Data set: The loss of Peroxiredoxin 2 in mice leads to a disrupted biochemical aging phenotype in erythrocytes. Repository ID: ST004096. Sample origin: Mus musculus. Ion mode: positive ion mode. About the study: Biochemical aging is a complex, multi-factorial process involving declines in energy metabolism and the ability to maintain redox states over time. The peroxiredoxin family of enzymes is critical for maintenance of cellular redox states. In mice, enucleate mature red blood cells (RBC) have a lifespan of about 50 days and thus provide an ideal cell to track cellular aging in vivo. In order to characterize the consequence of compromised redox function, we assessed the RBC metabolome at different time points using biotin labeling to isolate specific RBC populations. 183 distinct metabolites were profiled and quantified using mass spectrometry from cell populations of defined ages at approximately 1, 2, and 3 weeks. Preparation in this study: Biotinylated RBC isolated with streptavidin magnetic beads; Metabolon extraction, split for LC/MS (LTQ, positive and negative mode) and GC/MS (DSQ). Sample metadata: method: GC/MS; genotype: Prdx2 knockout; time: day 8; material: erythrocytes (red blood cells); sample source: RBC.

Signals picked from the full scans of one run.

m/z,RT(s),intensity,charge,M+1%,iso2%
141.2,242,1.3e5,-,-,-
125.1,242,1.3e5,-,-,-
54.2,242,1.1e5,-,-,-
113.2,242,1.0e5,1,16,-
112.0,242,7.6e4,-,-,-
140.3,242,6.4e4,-,-,-
95.3,242,6.3e4,-,-,-
67.0,242,6.1e4,-,-,-
68.3,242,1.4e5,-,-,-
52.1,242,1.0e5,-,-,-
66.1,242,7.5e4,-,-,-
156.2,242,5.9e4,-,-,-
53.1,242,5.9e4,-,-,-
85.1,243,1.2e5,-,-,-
87.1,243,7.4e4,-,-,-
205.4,243,7.2e4,-,-,-
77.7,243,6.9e4,-,-,-
248.2,244,1.9e5,-,-,-
249.2,244,6.0e4,-,-,-
206.1,245,9.8e4,-,-,-
317.1,245,6.9e4,-,-,-
135.1,245,2.6e5,-,-,-
70.1,245,2.1e5,-,-,-
172.4,245,2.1e5,-,-,-
137.1,245,1.8e5,-,-,-
268.2,245,1.7e5,1,20,17
157.2,245,1.3e5,-,-,-
118.0,245,1.2e5,-,-,-
225.0,245,1.2e5,-,-,-
259.0,245,1.0e5,-,-,-
129.2,245,1.0e5,-,-,-
246.3,245,7.9e4,-,-,-
256.9,245,6.3e4,-,-,-
331.2,245,6.3e4,-,-,-
52.1,245,6.0e4,-,-,-
257.9,245,6.0e4,-,-,-
171.9,245,6.0e4,-,-,-
130.3,245,2.5e5,-,-,-
144.1,245,2.5e5,-,-,-
103.0,245,2.3e5,-,-,-
205.1,245,2.2e5,-,-,-
178.1,245,2.1e5,1,23,12
189.1,245,1.9e5,-,-,-
116.1,245,1.8e5,-,-,-
316.1,245,1.7e5,-,-,-
57.0,245,1.7e5,-,-,-
159.0,245,1.6e5,-,-,-
261.1,245,1.6e5,-,-,-
99.1,245,1.6e5,-,-,-
120.0,245,1.6e5,-,-,-
177.2,245,1.5e5,-,-,-
87.0,245,1.5e5,-,-,-
105.1,245,1.5e5,-,-,-
134.1,245,1.4e5,-,-,-
160.0,245,1.4e5,1,20,-
196.1,245,1.3e5,-,-,-
250.2,245,1.3e5,-,-,-
63.1,245,1.2e5,-,-,-
143.1,245,1.2e5,-,-,-
121.0,245,1.2e5,-,-,-
190.1,245,1.0e5,-,-,-
55.0,245,1.0e5,-,-,-
122.0,245,9.6e4,-,-,-
98.5,245,8.4e4,-,-,-
155.1,245,7.7e4,-,-,-
154.0,245,7.4e4,-,-,-
107.0,245,6.1e4,-,-,-
51.1,245,6.0e4,-,-,-
123.0,245,6.0e4,-,-,-
119.2,246,1.3e5,-,-,-
193.1,246,1.2e5,-,-,-
66.1,246,1.1e5,-,-,-
167.4,246,6.5e4,-,-,-
282.1,246,8.1e4,-,-,-
68.3,247,8.4e4,-,-,-
191.1,247,1.3e5,-,-,-
53.1,247,8.6e4,-,-,-
78.0,248,6.4e4,-,-,-
59.1,248,1.2e5,-,-,-
115.1,248,7.6e4,-,-,-
194.2,248,6.3e4,-,-,-
267.2,249,6.5e4,-,-,-
296.2,249,7.0e4,-,-,-
209.1,250,2.0e5,1,20,5
295.2,250,1.8e5,-,-,-
205.6,250,1.0e5,-,-,-
204.7,250,1.0e5,-,-,-
206.2,250,9.0e4,-,-,-
130.8,250,6.2e4,-,-,-
192.9,250,6.4e4,-,-,-
133.2,251,9.5e4,-,-,-
69.6,251,6.1e4,-,-,-
52.2,252,6.0e4,-,-,-
318.0,252,2.8e5,1,28,9
225.2,252,1.3e5,-,-,-
96.1,252,6.7e4,-,-,-
105.2,252,8.3e4,-,-,-
170.0,252,7.5e4,-,-,-
206.7,252,2.2e5,-,-,-
116.1,252,6.4e4,-,-,-
131.1,253,9.6e4,-,-,-
70.1,253,8.2e4,-,-,-
174.3,253,7.7e4,-,-,-
119.6,253,7.6e4,-,-,-
189.1,253,7.1e4,-,-,-
190.3,253,7.9e4,-,-,-
57.1,253,7.8e4,-,-,-
78.2,253,7.5e4,-,-,-
85.2,253,7.4e4,-,-,-
56.1,254,1.0e5,-,-,-
115.1,254,6.9e4,-,-,-
190.6,254,6.7e4,-,-,-
116.4,254,1.0e5,-,-,-
172.0,255,7.0e4,-,-,-
172.4,255,6.0e4,-,-,-
55.1,255,9.0e4,-,-,-
117.2,255,6.9e4,-,-,-
146.7,255,2.5e5,-,-,-
169.8,255,6.9e4,-,-,-
78.1,256,7.0e4,-,-,-
115.9,256,6.0e4,-,-,-
131.0,257,8.2e4,-,-,-
145.2,258,5.9e4,-,-,-
57.1,258,2.0e5,-,-,-
84.2,259,9.5e4,-,-,-
131.3,259,8.7e4,-,-,-
96.0,259,8.6e4,-,-,-
295.1,259,2.0e5,1,21,-
205.4,259,8.8e4,-,-,-
280.6,259,8.2e4,-,-,-
51.0,260,8.3e4,-,-,-
170.0,260,7.5e4,-,-,-
100.0,261,1.5e5,-,-,-
173.4,261,8.5e4,-,-,-
151.0,261,7.4e4,-,-,-
132.1,262,2.8e5,-,-,-
129.3,262,1.7e5,-,-,-
203.2,262,1.1e5,-,-,-
143.2,262,6.5e4,-,-,-
77.9,262,6.1e4,-,-,-
134.1,262,2.9e5,-,-,-
87.1,262,2.8e5,-,-,-
193.1,262,2.7e5,1,15,-
57.1,262,2.5e5,-,-,-
102.1,262,2.4e5,-,-,-
103.0,262,2.1e5,-,-,-
52.1,262,2.0e5,-,-,-
70.1,262,1.7e5,-,-,-
60.1,262,1.4e5,-,-,-
56.1,262,1.4e5,-,-,-
175.2,262,1.3e5,-,-,-
135.1,262,1.1e5,-,-,-
86.2,262,1.1e5,-,-,-
113.6,262,1.1e5,-,-,-
51.1,262,9.6e4,-,-,-
114.3,262,8.9e4,-,-,-
151.3,262,8.0e4,-,-,-
53.0,262,7.7e4,-,-,-
84.0,262,7.4e4,-,-,-
63.1,262,7.0e4,-,-,-
120.1,262,1.3e5,-,-,-
144.1,262,9.6e4,-,-,-
205.7,264,1.1e5,-,-,-
281.2,264,1.6e5,-,-,-
96.1,265,8.6e4,-,-,-
118.8,266,6.5e4,-,-,-
222.2,266,2.0e5,-,-,-
133.2,266,1.3e5,-,-,-
223.1,266,1.2e5,-,-,-
103.1,266,1.6e5,-,-,-
205.0,266,8.6e4,-,-,-
145.6,266,5.9e4,-,-,-
169.8,267,9.4e4,-,-,-
209.1,267,1.0e5,-,-,-
131.3,268,1.4e5,-,-,-
286.2,268,1.4e5,-,-,-
206.6,268,1.3e5,-,-,-
87.1,268,1.3e5,-,-,-
145.1,268,1.2e5,-,-,-
144.2,268,1.2e5,-,-,-
218.2,268,1.1e5,-,-,-
271.3,268,8.3e4,-,-,-
243.2,268,8.3e4,-,-,-
269.2,268,6.9e4,-,-,-
50.5,268,6.7e4,-,-,-
143.1,268,6.5e4,-,-,-
150.2,268,6.5e4,-,-,-
85.8,268,6.3e4,-,-,-
71.1,268,2.7e5,-,-,-
76.1,268,2.7e5,-,-,-
69.0,268,2.7e5,-,-,-
70.0,268,2.6e5,-,-,-
189.1,268,2.1e5,-,-,-
151.2,268,2.0e5,-,-,-
190.2,268,1.9e5,-,-,-
287.2,268,1.8e5,1,15,-
177.2,268,1.7e5,-,-,-
133.1,268,1.4e5,-,-,-
317.7,268,1.3e5,-,-,-
119.1,268,1.3e5,-,-,-
